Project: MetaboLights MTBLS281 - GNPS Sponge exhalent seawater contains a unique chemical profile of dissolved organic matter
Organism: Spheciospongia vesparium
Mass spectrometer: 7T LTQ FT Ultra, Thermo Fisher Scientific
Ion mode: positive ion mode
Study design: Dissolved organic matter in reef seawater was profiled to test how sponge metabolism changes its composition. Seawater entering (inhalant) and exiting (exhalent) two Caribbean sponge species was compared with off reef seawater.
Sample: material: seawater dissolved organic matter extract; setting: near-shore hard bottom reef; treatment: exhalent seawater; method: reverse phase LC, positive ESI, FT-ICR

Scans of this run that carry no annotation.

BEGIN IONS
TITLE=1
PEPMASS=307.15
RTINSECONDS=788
289.044 100
288.145 23
271.018 18
261.089 17
263.153 8
247.040 7
242.956 7
207.180 6
245.143 5
290.030 5
232.976 5
260.223 5
151.068 4
276.135 4
279.136 4
265.068 3
262.123 3
177.111 3
249.089 3
225.098 3
235.090 2
278.060 2
274.964 2
161.077 2
END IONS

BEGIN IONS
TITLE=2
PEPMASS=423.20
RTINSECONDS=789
405.094 100
387.134 29
377.097 20
406.199 16
379.107 12
378.108 10
369.224 10
404.372 8
359.049 7
361.067 6
395.182 4
363.121 4
307.048 4
414.225 4
337.032 3
247.094 3
283.258 3
335.035 3
315.289 3
324.940 2
329.107 2
305.285 2
345.311 2
327.297 2
362.203 2
393.050 2
351.202 2
293.283 2
END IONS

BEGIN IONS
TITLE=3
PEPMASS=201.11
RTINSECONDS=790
182.998 100
136.919 29
155.014 10
159.060 9
173.100 8
141.164 3
169.137 2
159.823 2
129.023 2
126.941 2
END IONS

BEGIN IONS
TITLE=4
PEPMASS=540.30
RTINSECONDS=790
522.218 100
523.144 31
477.237 30
504.251 22
505.040 19
495.202 15
261.073 11
496.337 8
487.014 6
367.184 6
508.025 6
494.223 5
459.149 5
497.345 5
461.658 5
480.324 5
511.219 4
375.018 4
508.994 4
521.350 3
486.277 3
279.027 3
512.050 3
378.341 3
399.163 3
334.201 3
483.947 3
350.171 3
478.379 3
524.234 3
217.015 2
442.438 2
326.358 2
END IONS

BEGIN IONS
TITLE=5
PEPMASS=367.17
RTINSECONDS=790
349.080 100
321.057 22
348.137 15
331.055 15
350.072 12
307.071 10
322.150 6
303.126 6
323.130 4
292.854 4
250.207 4
320.234 3
335.144 3
313.237 3
330.136 3
233.090 3
357.712 3
259.086 3
285.049 2
305.118 2
280.072 2
339.243 2
END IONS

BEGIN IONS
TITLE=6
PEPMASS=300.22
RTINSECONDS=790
240.167 100
282.058 73
282.955 56
264.964 17
255.095 12
254.027 10
257.055 9
264.149 8
258.116 6
256.247 6
273.113 5
268.043 5
237.236 5
198.186 4
214.152 4
218.071 4
285.186 3
272.070 3
244.173 3
154.091 3
222.101 3
212.207 3
200.973 3
277.875 2
179.170 2
174.074 2
221.244 2
END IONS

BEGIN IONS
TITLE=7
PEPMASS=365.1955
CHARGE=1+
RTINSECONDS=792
347.106 100
329.049 20
319.111 17
346.241 16
260.167 11
348.041 11
301.103 7
305.049 7
337.207 6
303.194 5
320.256 5
232.934 5
321.013 5
323.137 4
311.232 3
261.043 3
333.068 3
318.235 3
237.161 3
234.180 2
306.212 2
155.971 2
257.037 2
265.104 2
285.083 2
322.146 2
END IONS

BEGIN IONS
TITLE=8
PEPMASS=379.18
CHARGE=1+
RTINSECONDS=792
361.046 100
343.120 17
362.145 13
333.093 13
360.223 7
315.040 7
351.203 5
319.326 5
335.118 4
317.117 4
334.177 4
318.704 4
347.093 3
305.079 3
343.965 2
325.153 2
348.094 2
END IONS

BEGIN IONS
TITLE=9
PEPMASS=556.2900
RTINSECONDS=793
521.134 100
538.247 73
539.131 38
411.038 16
520.130 15
392.989 15
173.143 14
537.258 10
477.234 10
261.074 7
547.231 6
305.262 6
513.172 6
512.258 6
493.130 6
495.376 5
547.769 5
510.110 5
546.654 5
498.467 5
503.092 5
502.086 4
494.149 4
433.172 4
524.125 4
247.997 4
511.137 3
476.094 3
389.819 3
480.526 2
529.112 2
453.098 2
467.159 2
468.965 2
352.170 2
END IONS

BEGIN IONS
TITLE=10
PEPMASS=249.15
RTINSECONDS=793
231.034 100
203.009 21
189.014 16
185.139 14
213.003 10
163.023 10
145.045 8
221.038 5
190.979 5
175.141 5
187.042 4
151.055 4
205.063 4
161.153 4
195.153 4
193.010 3
137.101 3
207.056 2
159.056 2
143.072 2
171.179 2
232.008 2
END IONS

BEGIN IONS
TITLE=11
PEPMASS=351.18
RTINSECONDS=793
333.076 100
315.044 27
305.069 20
334.117 12
307.109 11
323.054 7
332.220 7
287.112 6
291.065 5
319.062 4
289.181 4
273.178 3
269.081 3
297.071 3
314.370 3
306.281 2
263.003 2
313.126 2
END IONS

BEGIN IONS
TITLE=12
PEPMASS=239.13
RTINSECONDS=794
220.974 100
193.147 15
179.100 13
182.060 10
211.130 8
197.080 7
203.146 7
206.959 6
165.062 5
181.163 4
151.113 4
189.242 4
123.004 4
137.116 3
155.090 3
194.991 3
177.135 3
109.103 3
161.042 3
175.086 2
153.053 2
221.887 2
133.073 2
END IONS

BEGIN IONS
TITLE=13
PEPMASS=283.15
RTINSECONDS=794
265.005 100
237.122 15
247.073 13
223.245 8
239.189 6
255.091 5
209.117 5
225.161 4
265.922 4
195.030 4
219.023 4
241.174 3
221.230 2
213.108 2
251.035 2
199.250 2
211.136 2
END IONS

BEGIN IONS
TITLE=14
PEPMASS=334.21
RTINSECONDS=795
316.135 100
232.965 64
317.035 15
288.057 13
302.215 12
111.055 10
298.149 9
306.158 9
290.148 7
274.090 6
289.038 5
205.882 3
129.010 3
161.129 3
214.847 3
254.061 2
END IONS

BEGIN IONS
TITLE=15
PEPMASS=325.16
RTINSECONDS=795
307.037 100
268.056 49
269.131 36
279.099 14
289.085 14
308.174 9
261.010 7
265.021 7
293.142 6
281.093 5
296.888 5
280.140 4
243.199 4
250.978 3
267.165 3
271.056 2
263.056 2
211.137 2
END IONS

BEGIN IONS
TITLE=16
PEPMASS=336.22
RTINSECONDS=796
294.144 100
318.032 81
276.211 49
319.074 33
290.179 17
234.061 15
190.137 15
250.193 13
291.157 13
118.940 11
300.149 10
292.154 7
176.180 6
117.047 5
161.006 5
172.135 5
234.965 4
277.116 3
308.127 3
280.164 3
293.119 3
301.150 3
272.186 2
187.199 2
303.779 2
END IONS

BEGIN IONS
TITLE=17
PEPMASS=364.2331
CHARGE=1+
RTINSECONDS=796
260.112 100
346.147 37
347.078 16
156.042 15
218.166 10
322.125 10
345.274 6
319.084 5
328.185 5
302.137 3
329.196 3
318.144 3
320.165 2
301.231 2
332.106 2
END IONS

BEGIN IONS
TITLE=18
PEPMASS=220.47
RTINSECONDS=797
203.099 100
202.066 78
179.052 25
193.017 22
175.082 17
161.075 17
192.033 17
178.061 14
176.015 11
158.975 10
163.121 8
146.994 8
160.171 7
206.099 6
165.118 6
204.190 6
191.191 6
137.038 5
177.149 5
188.107 4
146.152 4
164.134 4
189.956 4
174.087 4
162.107 4
149.035 3
205.180 3
123.939 3
150.921 2
95.856 2
134.065 2
121.969 2
END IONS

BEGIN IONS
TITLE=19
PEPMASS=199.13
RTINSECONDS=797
181.004 100
171.039 12
152.963 9
157.071 6
166.918 3
157.981 3
163.073 3
138.958 3
121.085 3
114.003 3
135.056 3
184.036 2
END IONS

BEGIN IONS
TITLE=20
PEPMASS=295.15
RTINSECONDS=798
277.077 100
249.055 20
259.116 16
235.032 14
277.994 7
231.150 7
253.021 5
110.916 4
265.155 4
221.107 3
251.208 3
267.199 3
167.043 3
217.026 3
121.111 2
263.133 2
236.838 2
213.154 2
252.133 2
END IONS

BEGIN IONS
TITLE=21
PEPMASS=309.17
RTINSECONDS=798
291.111 100
240.142 55
238.170 21
273.006 15
263.059 12
241.156 10
184.211 6
290.183 6
116.140 5
281.185 5
249.057 5
245.156 5
265.147 5
204.097 4
239.110 4
205.067 4
267.143 4
291.949 3
172.112 3
170.064 3
247.111 3
234.974 3
278.995 3
251.065 3
253.077 3
207.086 3
261.141 3
231.121 2
266.281 2
202.910 2
END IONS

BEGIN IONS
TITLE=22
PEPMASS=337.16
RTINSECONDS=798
319.118 100
294.196 34
301.018 17
291.192 14
277.074 13
276.121 10
295.131 10
318.211 5
292.209 5
309.098 5
273.159 4
320.119 4
250.073 4
190.055 3
234.053 3
119.031 3
245.174 3
116.981 3
293.100 3
255.080 3
235.146 3
257.118 2
249.171 2
247.291 2
END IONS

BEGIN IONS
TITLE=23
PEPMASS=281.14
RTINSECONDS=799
263.072 100
245.044 15
235.149 14
253.187 5
216.934 5
221.031 5
263.998 4
239.225 3
223.174 3
210.953 3
219.010 3
237.183 3
236.018 3
225.209 2
262.215 2
END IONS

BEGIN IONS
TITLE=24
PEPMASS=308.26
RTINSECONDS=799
290.071 100
240.215 81
238.213 37
290.990 32
204.106 26
184.039 20
263.020 16
172.038 12
272.134 11
276.161 9
262.196 8
170.116 7
280.079 7
273.030 7
248.056 7
116.019 6
221.191 5
244.225 5
230.279 5
249.270 5
218.120 4
245.126 4
265.872 4
265.245 3
232.121 3
293.137 3
219.961 3
237.128 3
98.093 3
281.172 3
247.062 2
266.898 2
226.219 2
190.072 2
222.262 2
162.194 2
END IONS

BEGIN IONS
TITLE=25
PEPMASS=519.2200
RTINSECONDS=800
501.075 100
482.992 29
501.934 17
473.096 12
500.103 8
457.183 7
455.191 6
509.748 6
475.232 6
474.027 4
476.280 3
411.154 3
437.097 3
489.361 3
421.246 3
465.168 3
484.079 3
392.171 3
454.311 2
497.233 2
420.204 2
487.205 2
465.806 2
439.237 2
459.056 2
305.179 2
END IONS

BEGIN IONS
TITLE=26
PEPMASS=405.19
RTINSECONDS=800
387.087 100
369.087 19
359.127 15
388.024 8
361.143 8
386.166 6
351.106 6
345.192 6
325.198 5
341.133 5
360.244 4
319.279 4
347.057 3
331.306 3
313.073 2
377.059 2
349.086 2
END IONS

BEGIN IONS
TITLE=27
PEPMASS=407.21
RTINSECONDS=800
389.073 100
371.142 15
361.087 14
390.008 8
362.066 7
388.342 6
347.152 6
363.212 5
345.067 5
342.988 5
279.123 5
353.192 4
372.114 4
379.164 4
301.035 3
325.149 2
283.035 2
346.297 2
286.968 2
329.119 2
397.949 2
END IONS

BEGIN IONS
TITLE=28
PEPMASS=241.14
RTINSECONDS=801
223.048 100
204.983 15
195.050 12
213.136 9
180.993 7
199.149 6
197.112 4
179.154 3
123.038 2
171.086 2
226.942 2
166.993 2
182.962 2
END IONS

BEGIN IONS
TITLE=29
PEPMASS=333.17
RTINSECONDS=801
315.045 100
287.023 17
297.068 15
269.194 7
316.038 6
273.095 5
271.062 5
305.106 4
233.201 4
289.076 4
288.066 3
301.100 3
255.231 3
314.251 3
252.915 3
227.109 3
279.160 2
259.153 2
283.103 2
251.087 2
END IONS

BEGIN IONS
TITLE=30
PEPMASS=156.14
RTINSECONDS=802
85.957 100
113.910 37
138.000 29
110.010 10
127.975 6
96.070 5
98.089 3
83.900 2
70.935 2
99.871 2
END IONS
